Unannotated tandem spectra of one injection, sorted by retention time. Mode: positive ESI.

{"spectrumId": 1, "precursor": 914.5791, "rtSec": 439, "MZ": [184.0732,195.0354,579.5339,720.5524,850.6224,914.5824], "RelativeIntensity": [78,217,770,565,67,1000]}

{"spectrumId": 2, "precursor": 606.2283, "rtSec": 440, "MZ": [215.1432,216.1469,223.0517,224.0556,241.0627,271.2060,272.2089,279.1153,280.1187,297.1256,298.1290,335.1774,336.1813,343.0860,344.0883,438.1325,494.1931,550.2551], "RelativeIntensity": [146,111,394,169,84,292,415,1000,814,130,105,612,763,113,107,68,158,270]}

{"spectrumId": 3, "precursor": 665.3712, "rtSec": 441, "MZ": [243.1701,271.2043,279.1161,335.1754,511.1790,549.2615,567.2617,605.3154,605.3632,623.3293,647.1537,665.3679], "RelativeIntensity": [46,180,59,89,53,82,207,1000,43,161,45,151]}

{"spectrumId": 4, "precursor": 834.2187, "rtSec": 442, "MZ": [223.0640,266.9990,281.0514,297.0833,341.0187,355.0704,371.1021,429.0896,445.1199,834.2217], "RelativeIntensity": [42,48,87,32,73,338,407,126,177,1000]}

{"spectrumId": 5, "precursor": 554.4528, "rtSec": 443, "MZ": [147.1174,355.0710,369.3524,554.4604], "RelativeIntensity": [63,114,1000,199]}

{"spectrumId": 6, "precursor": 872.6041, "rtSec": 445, "MZ": [184.0730,689.5446,813.5401,814.6317,872.6137], "RelativeIntensity": [69,74,116,436,1000]}

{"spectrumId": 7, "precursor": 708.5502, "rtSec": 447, "MZ": [131.0848,203.1803,269.2250,271.2436,287.2364,295.2403,313.2503,361.2737,385.2726,387.2905,667.2409,673.5178,691.5275,708.5565], "RelativeIntensity": [17,29,39,13,18,23,35,288,13,302,156,177,216,1000]}

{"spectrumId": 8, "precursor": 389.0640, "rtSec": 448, "MZ": [116.9689,134.9795,195.0363,371.0548,389.0637], "RelativeIntensity": [328,48,1000,158,47]}

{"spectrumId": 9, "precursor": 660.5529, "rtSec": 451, "MZ": [337.2741,363.2896,363.3208,582.4714,600.4940,600.5164,625.5132,625.5404,642.5515,643.5058,643.5359,643.5638,660.5507], "RelativeIntensity": [686,164,175,28,56,28,363,172,58,146,335,58,1000]}

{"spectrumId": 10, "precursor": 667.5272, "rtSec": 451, "MZ": [109.1004,123.1323,293.2228,295.2565,311.2403,339.2878,649.5303,667.5220], "RelativeIntensity": [16,12,9,36,125,67,185,1000]}

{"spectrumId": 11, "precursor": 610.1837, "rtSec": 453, "MZ": [147.0663,221.0842,266.9985,281.0511,355.0695,400.9857,415.0344,489.0585,610.1844], "RelativeIntensity": [23,81,103,81,511,70,51,30,1000]}

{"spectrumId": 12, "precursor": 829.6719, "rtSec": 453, "MZ": [184.0728,185.0755,646.4776,646.5033,667.6211,763.5722,770.4693,770.4916,770.5233,800.1096,811.6503,812.0383,821.6521,826.9327,827.0515,829.6658], "RelativeIntensity": [171,9,8,11,8,8,16,13,10,19,8,14,21,9,9,1000]}

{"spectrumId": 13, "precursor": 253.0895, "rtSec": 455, "MZ": [59.0642,114.9526,116.9685,134.9787,195.0359,253.0877], "RelativeIntensity": [344,43,625,69,1000,65]}

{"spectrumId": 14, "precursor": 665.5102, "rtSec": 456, "MZ": [327.2295,383.1396,384.1436,439.2037,440.2083,441.2090,495.2646,496.2693,497.2730,551.3264,552.3310,553.3334,608.3946,609.3968,663.3986,665.5081], "RelativeIntensity": [9,13,12,23,30,25,45,83,108,21,59,127,33,200,10,1000]}

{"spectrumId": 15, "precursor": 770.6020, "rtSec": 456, "MZ": [146.9837,184.0737,264.2640,565.5506,572.5802,587.5286,590.5855,608.5931,608.6061,711.5255,752.6339,752.6849,768.1254,768.1684,768.2095,770.5956], "RelativeIntensity": [6,37,44,34,42,26,93,27,15,136,142,17,10,18,13,1000]}

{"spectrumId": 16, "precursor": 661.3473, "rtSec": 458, "MZ": [187.1505,269.2267,287.2399,339.2899,340.2940,361.2759,626.5195,643.5202,644.5363], "RelativeIntensity": [49,59,121,1000,858,154,239,91,567]}

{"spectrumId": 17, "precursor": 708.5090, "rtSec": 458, "MZ": [435.3022,439.2180,495.2683,551.3283,567.5581,607.3931,663.4509,663.4729,708.5067], "RelativeIntensity": [72,116,297,417,49,598,707,244,1000]}

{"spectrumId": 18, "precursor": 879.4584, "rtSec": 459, "MZ": [184.0748,217.0208,685.4276,685.4540,819.5687,879.4612], "RelativeIntensity": [183,189,874,516,36,1000]}

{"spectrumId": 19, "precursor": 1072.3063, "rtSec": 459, "MZ": [221.0839,223.0634,266.9992,281.0517,297.0820,341.0185,355.0707,371.1019,415.0365,429.0895,445.1212,503.1079,519.1379,577.1261,1021.2383,1037.2708,1068.8944,1072.3074], "RelativeIntensity": [26,22,39,105,28,103,357,368,23,253,275,129,58,35,21,270,19,1000]}

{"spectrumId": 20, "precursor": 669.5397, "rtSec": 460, "MZ": [337.2699,337.2933,387.2942,651.5400,669.5406], "RelativeIntensity": [107,49,18,160,1000]}

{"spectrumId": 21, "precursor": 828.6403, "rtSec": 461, "MZ": [184.0741,626.5855,626.6216,648.6238,666.6407,750.5753,768.5320,769.5192,769.5530,809.6480,828.6477], "RelativeIntensity": [102,62,12,86,202,80,8,41,8,13,1000]}

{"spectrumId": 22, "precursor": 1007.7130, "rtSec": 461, "MZ": [184.0734,813.6843,1007.7095], "RelativeIntensity": [129,1000,246]}

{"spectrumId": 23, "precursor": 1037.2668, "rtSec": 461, "MZ": [184.0776,207.0350,221.0925,281.0403,281.0518,341.0229,355.0665,369.1123,429.0780,429.0967,503.1009,503.1154,577.1287,813.6893,1021.2422,1037.2729], "RelativeIntensity": [93,42,117,33,201,109,576,113,249,122,177,99,24,56,31,1000]}

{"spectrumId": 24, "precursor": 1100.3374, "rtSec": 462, "MZ": [371.1035,1100.3394], "RelativeIntensity": [27,1000]}

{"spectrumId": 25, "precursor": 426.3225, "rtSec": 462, "MZ": [162.9477,222.0238,264.2738,417.3151,417.3461,426.3216], "RelativeIntensity": [130,50,205,103,52,1000]}

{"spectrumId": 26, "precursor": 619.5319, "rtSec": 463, "MZ": [149.1300,337.2724,509.4783,527.4722,545.4935,601.5191,601.5467,601.5725,619.5335], "RelativeIntensity": [69,92,92,86,117,690,54,31,1000]}

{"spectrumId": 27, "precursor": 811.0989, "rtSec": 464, "MZ": [184.0730,616.1705,617.1777,627.5955,751.5745], "RelativeIntensity": [184,133,1000,187,319]}

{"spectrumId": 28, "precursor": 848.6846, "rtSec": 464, "MZ": [184.0735,790.6299], "RelativeIntensity": [207,1000]}

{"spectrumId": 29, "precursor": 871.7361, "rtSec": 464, "MZ": [184.0734,813.6160,813.6817,871.7274], "RelativeIntensity": [203,46,1000,118]}

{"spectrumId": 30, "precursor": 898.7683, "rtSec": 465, "MZ": [86.0983,184.0746,198.0903,198.1079,809.6515,813.5977,813.6205,827.6952,838.6252,839.5934,840.6353,840.6528,840.6686,895.7365,898.7734], "RelativeIntensity": [52,9,17,7,6,6,6,73,24,6,13,7,7,14,1000]}

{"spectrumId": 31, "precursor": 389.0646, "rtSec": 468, "MZ": [116.9688,134.9795,195.0362,371.0544,389.0669], "RelativeIntensity": [335,42,1000,182,55]}

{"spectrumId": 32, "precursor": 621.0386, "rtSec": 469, "MZ": [146.8738,250.9968,324.9074,427.0118,445.0255,494.2894,523.8316,603.0302,621.0301], "RelativeIntensity": [47,83,253,1000,302,58,149,533,443]}

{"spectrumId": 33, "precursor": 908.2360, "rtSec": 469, "MZ": [223.0638,266.9998,281.0516,297.0825,299.0612,341.0189,355.0699,371.1015,429.0880,445.1199,503.1096,519.1373,521.1194,908.2390], "RelativeIntensity": [24,34,67,27,12,74,263,255,121,206,26,36,15,1000]}

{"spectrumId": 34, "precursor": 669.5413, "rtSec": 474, "MZ": [271.2373,313.2541,339.2914,339.3145,549.2936,651.5152,651.6438,667.4449,669.5408], "RelativeIntensity": [7,23,120,28,10,11,33,56,1000]}

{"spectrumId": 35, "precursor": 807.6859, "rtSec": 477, "MZ": [125.0019,184.0739,185.0750,264.2675,387.2904,388.2932,420.3250,421.3322,600.6166,618.6125,624.6252,666.5928,748.6213,783.6555,801.6809,807.6879], "RelativeIntensity": [8,118,8,6,16,16,13,13,6,7,60,7,129,9,21,1000]}

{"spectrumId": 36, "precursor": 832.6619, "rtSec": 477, "MZ": [184.0729,185.0787,341.3082,361.2766,489.2332,627.5367,643.6246,649.5137,767.5396,773.4560,773.5076,826.6750,830.0000,832.6630], "RelativeIntensity": [90,15,12,11,11,7,15,148,14,11,132,20,14,1000]}

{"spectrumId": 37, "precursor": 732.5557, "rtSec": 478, "MZ": [135.1173,161.1309,165.1668,215.1791,243.2288,328.1996,364.2161,369.3516,591.5836,714.6318,732.5623], "RelativeIntensity": [27,29,15,25,36,42,365,302,70,31,1000]}

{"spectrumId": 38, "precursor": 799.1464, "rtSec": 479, "MZ": [217.0189,355.0706,411.0468,587.0600,605.0643,605.0849], "RelativeIntensity": [542,54,1000,205,151,157]}

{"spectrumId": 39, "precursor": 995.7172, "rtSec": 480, "MZ": [184.0732,801.6836,995.7106], "RelativeIntensity": [139,1000,302]}

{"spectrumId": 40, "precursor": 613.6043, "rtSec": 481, "MZ": [313.2747,314.2782,339.2904,340.2936,578.5231,596.5317], "RelativeIntensity": [178,177,151,196,1000,46]}

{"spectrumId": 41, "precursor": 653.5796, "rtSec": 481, "MZ": [59.0640,105.0721,338.2746,397.3351,459.2297], "RelativeIntensity": [1000,452,270,293,315]}

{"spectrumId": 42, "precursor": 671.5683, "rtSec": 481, "MZ": [149.0932,164.1157,213.1627,217.1935,245.1602,315.2690,315.2888,339.2946,343.0182,389.3034,405.2245,653.5634,671.5598], "RelativeIntensity": [17,12,7,21,29,92,17,95,26,28,28,150,1000]}

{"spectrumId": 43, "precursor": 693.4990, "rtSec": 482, "MZ": [295.1927,321.2113,377.2440,573.4539,633.4764,633.5320,693.4947], "RelativeIntensity": [182,513,215,26,614,36,1000]}

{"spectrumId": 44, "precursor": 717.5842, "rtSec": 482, "MZ": [184.0772,339.2872,369.3470,411.3135,420.3211,542.3550,577.5038,610.2386,717.5825], "RelativeIntensity": [29,73,28,51,118,33,52,36,1000]}

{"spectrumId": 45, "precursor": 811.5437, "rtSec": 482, "MZ": [184.0733,185.0763,217.0186,263.2553,616.1700,616.1938,617.1792,617.5118,628.5923,630.6257,631.6174,752.5847,793.6763,809.0197], "RelativeIntensity": [1000,109,424,43,64,60,772,885,44,63,149,101,411,41]}

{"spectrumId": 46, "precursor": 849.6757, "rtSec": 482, "MZ": [666.6143,790.6033,846.9963,849.6808], "RelativeIntensity": [100,255,16,1000]}

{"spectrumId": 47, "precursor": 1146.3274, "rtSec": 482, "MZ": [221.0853,266.9998,281.0522,297.0840,341.0189,355.0713,371.1025,415.0352,429.0899,445.1211,503.1080,519.1383,577.1288,651.1423,1095.2496,1111.2871,1142.6891,1146.3251], "RelativeIntensity": [22,24,76,21,72,249,276,18,234,226,98,51,28,17,27,262,21,1000]}

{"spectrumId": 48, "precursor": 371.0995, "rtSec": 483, "MZ": [73.0498,116.9694,118.9841,134.9828,184.8564,195.0354,250.9697,252.9671,266.9994,268.9552,281.0536,285.0117,310.9956,329.0092,353.0434,355.0728,371.1003], "RelativeIntensity": [134,506,44,58,48,1000,156,46,475,123,85,49,96,260,124,696,199]}

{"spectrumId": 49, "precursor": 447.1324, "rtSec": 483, "MZ": [73.0504,149.0620,195.0369,207.0348,209.0297,223.0633,224.0655,253.0886,262.2493,325.9866,326.9871,341.0233,343.0156,361.0336,429.0911,431.0880], "RelativeIntensity": [118,84,353,99,67,52,103,706,149,125,83,191,977,87,143,1000]}

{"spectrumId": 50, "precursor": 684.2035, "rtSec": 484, "MZ": [207.0320,221.0851,266.9995,281.0509,295.1042,341.0182,355.0703,400.9833,429.0877,489.0551,684.2025], "RelativeIntensity": [25,54,21,38,13,206,114,18,326,20,1000]}

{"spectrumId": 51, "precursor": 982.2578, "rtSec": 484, "MZ": [266.9962,281.0489,341.0171,355.0662,359.0275,371.1057,429.0849,445.1226,982.2572], "RelativeIntensity": [61,42,108,349,47,264,176,70,1000]}

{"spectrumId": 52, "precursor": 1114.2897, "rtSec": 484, "MZ": [207.0358,221.0890,281.0547,283.0465,355.0667,355.0999,356.0751,357.0701,429.0899,430.0939,431.0812,432.0893,504.1069,506.1049,577.1226,823.6589,1098.2831,1114.2974], "RelativeIntensity": [35,47,61,24,45,45,55,55,140,128,50,30,43,108,46,41,48,1000]}

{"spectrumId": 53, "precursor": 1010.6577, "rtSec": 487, "MZ": [184.0734,815.7029,816.7039,950.6363,1010.6620], "RelativeIntensity": [159,149,1000,41,415]}

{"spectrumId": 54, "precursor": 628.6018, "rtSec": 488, "MZ": [250.2514,252.2727,262.2523,264.2703,282.2763,342.3142,593.5416,598.5827,598.6042,610.5975,626.6069,628.5995], "RelativeIntensity": [39,13,206,258,54,18,19,18,49,98,20,1000]}

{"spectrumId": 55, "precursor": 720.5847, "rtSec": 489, "MZ": [184.0739,352.2474,369.3496,579.5363,720.5908], "RelativeIntensity": [29,37,296,397,1000]}

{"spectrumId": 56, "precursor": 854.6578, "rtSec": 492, "MZ": [162.9543,184.0738,615.4058,632.6224,654.6187,671.5911,778.6126,778.6697,794.5845,795.5876,837.6822,851.9698,854.6587], "RelativeIntensity": [8,22,7,8,124,14,106,8,19,161,57,11,1000]}

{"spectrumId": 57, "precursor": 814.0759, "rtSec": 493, "MZ": [124.9983,184.0731,619.0074,633.6224], "RelativeIntensity": [73,1000,217,219]}

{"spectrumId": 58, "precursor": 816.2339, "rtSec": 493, "MZ": [125.0001,184.0737,797.6920], "RelativeIntensity": [46,1000,84]}

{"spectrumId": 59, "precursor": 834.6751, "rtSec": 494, "MZ": [184.0742,185.0760,392.3911,518.8593,614.6234,632.6313,693.6074,794.5724,805.1368,831.9973,832.0198,832.0517,834.6746], "RelativeIntensity": [59,8,10,7,40,64,9,16,60,5,6,9,1000]}

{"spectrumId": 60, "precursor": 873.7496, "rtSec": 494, "MZ": [184.0736,815.7023,873.7472], "RelativeIntensity": [216,1000,141]}

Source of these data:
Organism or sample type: Rattus norvegicus
Study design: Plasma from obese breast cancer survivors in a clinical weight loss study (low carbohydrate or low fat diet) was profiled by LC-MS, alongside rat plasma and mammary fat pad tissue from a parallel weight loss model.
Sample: method: QTOF positive mode; material: plasma
Project: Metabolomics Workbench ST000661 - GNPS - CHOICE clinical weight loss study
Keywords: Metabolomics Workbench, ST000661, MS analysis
